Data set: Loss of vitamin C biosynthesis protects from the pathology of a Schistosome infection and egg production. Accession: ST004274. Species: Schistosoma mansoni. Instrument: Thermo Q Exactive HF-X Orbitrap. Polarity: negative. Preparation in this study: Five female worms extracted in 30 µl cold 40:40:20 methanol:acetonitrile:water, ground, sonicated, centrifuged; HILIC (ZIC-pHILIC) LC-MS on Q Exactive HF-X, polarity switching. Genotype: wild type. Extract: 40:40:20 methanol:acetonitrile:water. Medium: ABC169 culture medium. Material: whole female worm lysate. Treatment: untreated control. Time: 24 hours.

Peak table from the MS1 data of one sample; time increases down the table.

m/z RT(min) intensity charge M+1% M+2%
213.113 2.68 5.7e5 - - -
183.103 2.68 4.7e5 - - -
153.092 2.68 4.5e5 - - -
241.108 2.68 4.3e5 - - -
187.097 2.70 3.1e6 - - -
508.341 2.70 2.7e6 1 21 -
199.007 2.70 2.4e6 - - -
117.034 2.70 2.4e6 - - -
127.076 2.70 2.0e6 - - -
163.076 2.70 1.7e6 - - -
580.362 2.70 1.4e6 - - -
498.289 2.70 1.4e6 - - -
96.960 2.70 1.2e6 - - -
277.156 2.70 1.1e6 - - -
169.087 2.70 1.1e6 - - -
159.066 2.70 9.4e5 - - -
187.134 2.70 6.9e5 - - -
366.081 2.70 6.2e5 - - -
93.035 2.70 5.2e5 - - -
243.124 2.70 2.7e5 - - -
281.060 2.71 3.3e6 - - -
184.991 2.71 3.3e6 - - -
162.903 2.71 3.2e6 - - -
113.061 2.71 2.9e6 - - -
164.900 2.71 2.9e6 - - -
242.176 2.71 2.6e6 - - -
225.396 2.71 2.6e6 - - -
170.004 2.71 2.5e6 - - -
157.087 2.71 2.2e6 - - -
155.989 2.71 2.2e6 - - -
199.098 2.71 2.1e6 - - -
133.992 2.71 2.1e6 - - -
692.361 2.71 2.1e6 - - -
151.076 2.71 1.9e6 - - -
192.053 2.71 1.5e6 - - -
140.951 2.71 1.3e6 - - -
153.056 2.71 1.2e6 - - -
857.519 2.71 1.2e6 1 41 -
166.023 2.71 1.1e6 - - -
300.491 2.71 9.8e5 - - -
81.953 2.71 9.7e5 - - -
173.082 2.71 9.6e5 - - -
332.174 2.71 9.4e5 2 37 -
121.041 2.71 8.0e5 - - -
862.554 2.71 7.9e5 1 75 -
167.071 2.71 7.8e5 - - -
77.831 2.71 7.4e5 - - -
95.025 2.71 7.4e5 - - -
142.949 2.71 7.0e5 - - -
154.087 2.71 6.8e5 - - -
864.571 2.71 6.1e5 - - -
77.853 2.71 5.5e5 - - -
506.325 2.73 2.8e6 1 41 -
497.167 2.73 2.4e6 - - -
131.071 2.73 2.0e6 - - -
528.309 2.73 1.5e6 - - -
203.092 2.73 1.3e6 - - -
658.409 2.73 1.2e6 - - -
365.014 2.73 1.0e6 - - -
179.035 2.73 8.0e5 - - -
253.015 2.73 7.3e5 - - -
269.104 2.73 7.0e5 - - -
861.550 2.73 6.9e5 - - -
243.172 2.73 6.7e5 - - -
188.952 2.73 6.4e5 - - -
237.125 2.73 4.0e5 - - -
452.278 2.75 3.1e6 - - -
386.146 2.75 2.1e6 - - -
149.024 2.75 1.8e6 - - -
810.530 2.75 1.6e6 - - -
307.112 2.75 1.6e6 - - -
478.294 2.75 1.5e6 - - -
834.530 2.75 1.3e6 1 71 -
619.289 2.75 1.3e6 1 36 -
630.378 2.75 1.3e6 - - -
226.120 2.75 1.1e6 - - -
382.100 2.75 6.7e5 - - -
157.051 2.75 5.4e5 - - -
838.561 2.77 2.9e6 1 56 15
836.545 2.77 2.1e6 1 40 -
519.149 2.77 4.1e5 - - -
122.023 2.77 3.7e5 - - -
391.285 2.77 3.1e5 - - -
211.005 2.77 2.3e5 - - -
139.938 2.81 4.3e5 - - -
144.067 2.81 2.5e5 - - -
742.467 2.81 2.2e5 - - -
277.060 2.81 2.2e5 - - -
179.989 2.81 2.2e5 - - -
196.065 2.83 2.6e5 - - -
437.268 2.83 2.6e5 - - -
255.308 2.83 2.1e5 - - -
271.105 2.83 1.8e5 - - -
337.236 2.83 1.8e5 - - -
134.865 2.83 1.7e5 - - -
246.057 2.83 1.7e5 - - -
179.056 2.85 4.3e5 - - -
94.998 2.85 3.1e5 - - -
206.163 2.85 2.0e5 - - -
894.622 2.85 1.4e5 - - -
143.035 2.87 4.7e5 - - -
179.092 2.88 4.2e5 - - -
135.036 2.88 3.8e5 - - -
211.028 2.88 1.6e5 - - -
325.311 2.88 1.5e5 - - -
76.970 2.90 2.1e6 - - -
135.042 2.90 1.5e6 - - -
249.136 2.90 9.2e5 - - -
187.109 2.90 5.8e5 - - -
154.947 2.90 5.4e5 - - -
147.066 2.90 5.0e5 - - -
96.977 2.90 4.4e5 - - -
297.244 2.90 3.2e5 - - -
203.104 2.90 2.6e5 - - -
224.104 2.90 2.3e5 - - -
112.040 2.90 1.8e5 - - -
201.124 2.90 1.6e5 - - -
179.056 2.92 3.7e5 - - -
239.202 2.92 1.9e5 - - -
158.090 2.92 1.3e5 - - -
261.088 2.92 1.1e5 - - -
98.025 2.94 5.1e5 - - -
116.035 2.94 3.4e5 - - -
167.020 2.94 3.1e5 - - -
135.057 2.94 2.5e5 - - -
166.051 2.96 1.3e6 1 11 -
215.982 2.96 5.4e5 - - -
135.036 2.96 4.8e5 - - -
212.075 2.96 3.0e5 - - -
299.026 2.96 2.8e5 - - -
219.107 2.96 2.5e5 - - -
269.081 2.96 2.4e5 - - -
96.009 2.96 2.3e5 - - -
219.027 2.96 1.9e5 - - -
111.045 2.96 1.7e5 - - -
271.228 2.96 1.6e5 - - -
146.046 2.96 1.6e5 - - -
175.948 2.96 1.5e5 - - -
168.066 2.96 1.4e5 - - -
227.140 2.96 1.2e5 - - -
310.174 2.96 1.2e5 - - -
154.966 2.96 1.1e5 - - -
72.993 2.98 2.3e5 - - -
178.072 3.00 4.7e5 - - -
138.056 3.00 3.6e5 - - -
225.088 3.00 3.5e5 - - -
94.998 3.00 2.9e5 - - -
173.093 3.00 2.7e5 - - -
141.924 3.00 2.5e5 - - -
161.082 3.00 2.0e5 - - -
246.057 3.00 1.8e5 - - -
136.020 3.00 1.6e5 - - -
133.050 3.00 1.5e5 - - -
135.103 3.00 1.4e5 - - -
166.054 3.02 3.3e6 - - -
135.056 3.02 5.3e5 - - -
259.120 3.02 3.0e5 - - -
212.060 3.02 3.0e5 - - -
171.139 3.02 2.9e5 - - -
293.176 3.02 2.9e5 - - -
213.038 3.02 2.0e5 - - -
174.955 3.02 1.8e5 - - -
152.048 3.02 1.5e5 - - -
116.072 3.04 5.2e5 - - -
196.065 3.04 3.3e5 - - -
173.957 3.04 2.2e5 - - -
255.310 3.04 1.9e5 - - -
342.146 3.04 1.8e5 - - -
255.225 3.04 1.6e5 - - -
138.941 3.04 1.3e5 - - -
126.019 3.04 1.2e5 - - -
293.080 3.05 1.9e6 1 16 -
218.103 3.05 1.9e6 - - -
231.033 3.05 1.6e6 - - -
252.124 3.05 1.1e6 1 14 -
96.970 3.05 7.8e5 - - -
346.133 3.05 7.0e5 1 23 -
152.986 3.05 6.9e5 - - -
227.104 3.05 6.0e5 - - -
173.045 3.05 5.1e5 - - -
231.135 3.05 4.2e5 - - -
309.054 3.05 3.8e5 - - -
240.970 3.05 3.8e5 - - -
180.067 3.05 3.3e5 - - -
198.054 3.05 3.3e5 - - -
197.063 3.05 2.8e5 - - -
125.024 3.05 2.3e5 - - -
819.595 3.05 1.6e5 - - -
176.093 3.07 2.4e6 - - -
217.048 3.07 2.3e6 - - -
270.102 3.07 1.7e6 - - -
122.025 3.07 6.6e5 - - -
233.022 3.07 5.7e5 - - -
175.038 3.07 4.3e5 - - -
225.395 3.07 3.9e5 - - -
88.048 3.07 3.9e5 - - -
179.056 3.07 3.6e5 - - -
289.070 3.07 3.3e5 - - -
199.038 3.07 3.1e5 - - -
351.221 3.07 2.9e5 - - -
199.072 3.07 2.9e5 - - -
868.607 3.07 2.4e5 1 67 -
248.114 3.07 2.4e5 - - -
511.083 3.07 2.3e5 - - -
120.038 3.07 2.1e5 - - -
167.058 3.07 2.1e5 - - -
165.041 3.07 1.9e5 - - -
367.358 3.07 1.8e5 - - -
841.579 3.07 1.6e5 - - -
105.019 3.07 1.5e5 - - -
139.040 3.07 1.5e5 - - -
155.037 3.07 1.3e5 - - -
244.965 3.07 1.0e5 - - -
135.074 3.09 3.1e6 - - -
71.014 3.09 2.1e5 - - -
121.033 3.09 1.5e5 - - -
298.156 3.11 2.3e5 - - -
437.267 3.11 1.8e5 - - -
225.008 3.11 1.5e5 - - -
232.036 3.11 1.5e5 - - -
308.187 3.11 1.4e5 - - -
169.051 3.11 1.3e5 - - -
109.942 3.13 3.4e5 - - -
218.052 3.13 3.0e5 - - -
134.037 3.13 1.6e5 - - -
250.145 3.13 1.2e5 - - -
77.887 3.13 1.1e5 - - -
217.119 3.15 6.6e5 - - -
79.958 3.15 2.9e5 - - -
99.020 3.15 2.9e5 - - -
127.015 3.15 1.9e5 - - -
158.082 3.15 1.8e5 - - -
236.096 3.15 1.7e5 - - -
199.007 3.15 1.6e5 - - -
204.030 3.15 1.4e5 - - -
894.622 3.15 1.3e5 - - -
169.098 3.17 3.6e5 - - -
279.233 3.17 3.3e5 - - -
240.161 3.17 1.9e5 - - -
201.113 3.17 1.6e5 - - -
217.003 3.17 1.5e5 - - -
239.202 3.17 1.2e5 - - -
244.076 3.17 1.1e5 - - -
172.958 3.19 2.7e6 - - -
356.048 3.19 1.5e6 1 13 -
353.171 3.19 1.3e6 1 19 -
298.943 3.19 1.1e6 - - -
352.929 3.19 7.4e5 - - -
95.980 3.19 7.1e5 - - -
155.004 3.19 5.6e5 - - -
106.981 3.19 5.1e5 - - -
160.061 3.19 4.6e5 - - -
96.977 3.19 4.0e5 - - -
242.070 3.19 3.7e5 - - -
132.923 3.19 3.2e5 - - -
392.008 3.19 2.7e5 - - -
565.140 3.19 2.3e5 - - -
88.264 3.19 2.3e5 - - -
254.080 3.19 2.2e5 - - -
354.066 3.19 2.1e5 - - -
185.155 3.19 2.0e5 - - -
596.255 3.19 2.0e5 - - -
459.327 3.19 1.8e5 - - -
185.045 3.19 1.7e5 - - -
155.071 3.19 1.6e5 - - -
835.532 3.19 1.4e5 - - -
866.592 3.19 1.4e5 - - -
255.159 3.19 1.3e5 - - -
100.004 3.19 1.3e5 - - -
248.152 3.19 1.3e5 - - -
645.305 3.19 1.2e5 - - -
229.083 3.19 1.2e5 - - -
87.009 3.21 1.3e6 - - -
101.024 3.21 1.1e6 - - -
353.036 3.21 8.8e5 - - -
145.050 3.21 6.4e5 - - -
75.009 3.21 5.1e5 - - -
229.156 3.21 3.8e5 - - -
201.077 3.21 3.5e5 - - -
274.120 3.21 3.2e5 - - -
352.041 3.21 3.0e5 - - -
158.046 3.21 2.9e5 - - -
214.145 3.21 2.6e5 - - -
136.991 3.21 2.4e5 - - -
144.992 3.21 1.3e5 - - -
248.587 3.21 1.3e5 - - -
426.982 3.21 1.0e5 - - -
135.075 3.22 2.3e6 - - -
470.128 3.22 1.5e6 1 30 -
124.991 3.22 1.4e6 - - -
241.119 3.22 5.2e5 - - -
247.072 3.22 5.0e5 2 42 -
83.050 3.22 4.3e5 - - -
255.230 3.22 4.1e5 - - -
238.109 3.22 4.0e5 - - -
179.056 3.22 3.6e5 - - -
156.998 3.22 3.5e5 - - -
225.397 3.22 3.2e5 - - -
176.039 3.22 2.7e5 - - -
180.016 3.22 2.1e5 - - -
168.999 3.22 2.0e5 - - -
150.028 3.22 1.9e5 - - -
227.023 3.22 1.8e5 - - -
457.236 3.22 1.6e5 - - -
123.056 3.22 1.6e5 - - -
151.040 3.22 1.4e5 - - -
77.831 3.22 1.4e5 - - -
109.041 3.22 1.4e5 - - -
346.056 3.22 1.4e5 - - -
117.929 3.22 1.2e5 - - -
88.514 3.22 1.0e5 - - -
625.336 3.24 9.0e5 1 25 -
564.137 3.24 7.3e5 - - -
620.292 3.24 5.0e5 - - -
623.320 3.24 4.5e5 1 39 -
94.982 3.24 4.5e5 - - -
88.263 3.24 4.0e5 - - -
681.323 3.24 3.4e5 - - -
156.005 3.24 3.0e5 - - -
126.936 3.24 2.8e5 - - -
232.925 3.24 2.0e5 - - -
340.188 3.24 1.8e5 - - -
229.039 3.24 1.8e5 - - -
87.030 3.24 1.6e5 - - -
391.005 3.26 1.3e6 - - -
597.304 3.26 1.2e6 1 33 -
729.087 3.26 6.2e5 1 44 -
508.304 3.26 3.3e5 - - -
599.590 3.26 2.9e5 - - -
613.336 3.26 2.8e5 - - -
595.289 3.26 2.0e5 - - -
114.936 3.28 2.9e6 - - -
585.341 3.28 1.4e6 1 30 -
353.039 3.28 1.3e6 - - -
524.299 3.28 1.2e6 1 20 -
234.064 3.28 5.0e5 - - -
202.108 3.28 3.6e5 - - -
435.052 3.28 2.7e5 - - -
94.964 3.28 2.5e5 - - -
411.008 3.28 2.3e5 - - -
89.026 3.28 2.2e5 - - -
643.288 3.28 1.7e5 - - -
131.944 3.28 1.7e5 - - -
244.130 3.28 1.6e5 - - -
367.358 3.28 1.5e5 - - -
217.108 3.28 1.5e5 - - -
327.072 3.28 1.3e5 - - -
480.273 3.28 1.3e5 - - -
149.831 3.28 1.3e5 - - -
221.082 3.28 1.1e5 - - -
227.093 3.28 1.0e5 - - -
571.289 3.30 2.5e6 - - -
115.921 3.30 1.8e6 - - -
352.065 3.30 7.4e5 - - -
585.305 3.30 4.8e5 - - -
621.303 3.30 3.7e5 1 39 -
161.082 3.30 2.2e5 - - -
299.026 3.30 2.1e5 - - -
127.040 3.32 2.3e6 1 7 -
148.906 3.32 5.5e5 - - -
236.093 3.32 4.5e5 - - -
583.325 3.32 2.7e5 - - -
128.933 3.32 2.7e5 - - -
149.905 3.32 2.5e5 - - -
818.592 3.32 2.5e5 - - -
258.036 3.32 2.3e5 - - -
183.033 3.32 1.8e5 - - -
125.061 3.32 1.7e5 - - -
200.039 3.32 1.3e5 - - -
154.051 3.32 1.1e5 - - -
864.576 3.32 1.1e5 - - -
130.944 3.34 1.1e6 - - -
85.029 3.36 2.6e6 - - -
143.071 3.36 1.7e6 - - -
210.088 3.36 8.8e5 - - -
96.970 3.36 7.1e5 - - -
572.292 3.36 6.6e5 - - -
371.060 3.36 4.0e5 - - -
176.984 3.36 3.7e5 - - -
138.987 3.36 2.6e5 - - -
240.064 3.36 1.8e5 - - -
87.060 3.36 1.8e5 - - -
160.868 3.36 1.7e5 - - -
152.048 3.36 1.7e5 - - -
599.043 3.36 1.7e5 - - -
239.060 3.36 1.5e5 - - -
448.307 3.36 1.5e5 - - -
180.878 3.36 1.4e5 - - -
126.020 3.36 1.2e5 - - -
160.935 3.36 1.1e5 - - -
136.974 3.36 1.1e5 - - -
146.908 3.38 1.4e6 - - -
186.056 3.38 5.3e5 - - -
557.310 3.38 4.8e5 1 30 -
178.880 3.38 2.5e5 - - -
227.067 3.38 1.6e5 - - -
192.958 3.38 1.4e5 - - -
162.866 3.40 1.0e5 - - -
225.398 3.41 1.1e5 - - -
119.037 3.43 1.7e5 - - -
